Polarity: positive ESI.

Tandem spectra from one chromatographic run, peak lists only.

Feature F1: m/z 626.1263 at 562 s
m/z 624.033,187; 623.031,1000; 622.028,181; 559.022,37; 541.010,87; 540.004,25; 478.991,28; 413.980,25; 331.954,30; 289.946,27; 245.937,53; 243.943,28; 233.173,47; 227.928,32; 175.133,72; 166.129,36; 157.124,24; 137.105,33; 117.091,94; 108.087,29; 99.081,23; 87.044,34.

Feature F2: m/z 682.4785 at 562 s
m/z 680.462,236; 679.461,276; 563.373,260; 505.339,456; 447.304,215; 389.252,228; 243.162,239; 233.173,456; 215.149,354; 175.133,601; 166.126,462; 159.114,195; 157.124,297; 137.108,419; 117.092,926; 115.074,347; 108.085,1000; 101.093,369; 101.057,208; 99.078,369; 87.043,401; 81.031,250.

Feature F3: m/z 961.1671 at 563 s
m/z 961.168,1000; 959.657,132; 959.182,22; 958.765,10; 958.690,33; 958.636,10; 958.187,56; 957.688,11; 957.179,11; 957.069,9; 880.607,15; 793.515,12; 789.532,10; 738.498,12; 563.376,11; 552.402,10; 367.129,9; 291.215,11; 255.186,15; 233.175,20; 115.075,17; 87.043,12.

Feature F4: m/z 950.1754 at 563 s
m/z 946.652,400; 946.148,869; 795.547,743; 737.497,555; 679.465,896; 621.425,642; 563.376,731; 505.350,460; 447.297,549; 389.254,594; 360.251,445; 331.226,445; 302.210,800; 273.188,1000; 244.165,806; 233.176,541; 215.147,734; 186.124,406; 175.134,967; 157.123,361; 117.089,824; 101.095,615.

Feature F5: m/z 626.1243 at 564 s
m/z 624.037,144; 623.752,16; 623.031,1000; 622.029,136; 559.019,19; 541.005,86; 540.007,18; 478.996,21; 476.991,17; 349.970,16; 332.947,18; 291.939,19; 246.921,25; 245.940,29; 233.175,45; 175.134,91; 166.129,32; 137.106,46; 117.090,102; 108.085,29; 99.079,42; 87.043,18.

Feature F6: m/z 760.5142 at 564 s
m/z 760.516,1000; 758.852,78; 758.536,62; 758.453,68; 758.029,51; 757.510,96; 756.519,126; 753.541,51; 706.809,55; 603.429,63; 393.263,63; 381.248,68; 309.221,85; 291.239,51; 260.856,63; 250.838,55; 177.122,95; 175.135,179; 157.122,114; 137.107,120; 117.091,101; 99.079,101.

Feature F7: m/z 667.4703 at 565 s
m/z 665.449,434; 664.451,370; 664.123,445; 663.787,1000; 663.453,299; 563.371,438; 447.298,245; 246.180,249; 244.168,438; 229.825,263; 215.147,637; 206.139,413; 195.150,303; 175.132,377; 166.129,391; 157.120,253; 137.108,399; 117.089,438; 108.084,505; 101.098,267; 99.080,331; 81.031,260.

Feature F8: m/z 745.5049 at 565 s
m/z 745.505,1000; 743.841,66; 741.825,127; 741.512,162; 737.493,47; 696.818,67; 689.479,50; 667.439,50; 652.424,47; 648.116,62; 525.338,52; 374.247,51; 315.879,51; 302.212,58; 233.176,94; 215.158,48; 166.125,70; 157.123,46; 117.090,77; 115.075,63; 108.085,69; 101.057,53.

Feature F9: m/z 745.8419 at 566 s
m/z 745.835,1000; 744.307,45; 744.179,89; 743.853,87; 743.534,75; 741.833,66; 733.567,50; 696.795,86; 620.410,46; 505.111,45; 493.344,53; 417.265,51; 407.307,58; 389.242,52; 175.138,59; 157.124,55; 117.091,138; 115.073,96; 108.086,67; 103.077,49; 99.080,44; 81.029,62.

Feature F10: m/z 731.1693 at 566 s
m/z 731.162,1000; 729.508,146; 728.841,148; 728.478,94; 727.822,130; 727.492,215; 727.140,108; 711.827,163; 662.441,116; 460.296,100; 446.281,106; 395.253,114; 247.821,94; 233.175,244; 215.147,108; 175.134,132; 157.122,181; 137.098,126; 133.086,104; 117.091,181; 101.096,142; 87.043,154.

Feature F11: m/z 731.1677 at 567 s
m/z 731.166,1000; 729.523,148; 729.176,75; 727.834,58; 727.491,143; 727.427,53; 727.156,77; 504.330,59; 503.323,66; 447.294,54; 387.242,56; 273.185,61; 244.170,87; 233.176,120; 175.134,140; 166.128,76; 159.141,64; 159.120,75; 157.121,60; 137.106,111; 117.090,206; 99.080,83.

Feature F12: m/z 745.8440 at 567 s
m/z 745.838,1000; 744.176,66; 743.853,77; 743.543,38; 743.380,37; 742.166,40; 741.843,55; 702.562,40; 679.466,35; 566.360,46; 447.284,41; 419.279,50; 288.177,37; 277.187,32; 267.156,40; 233.175,56; 195.150,37; 175.128,38; 157.122,75; 133.091,34; 117.090,126; 108.085,57.
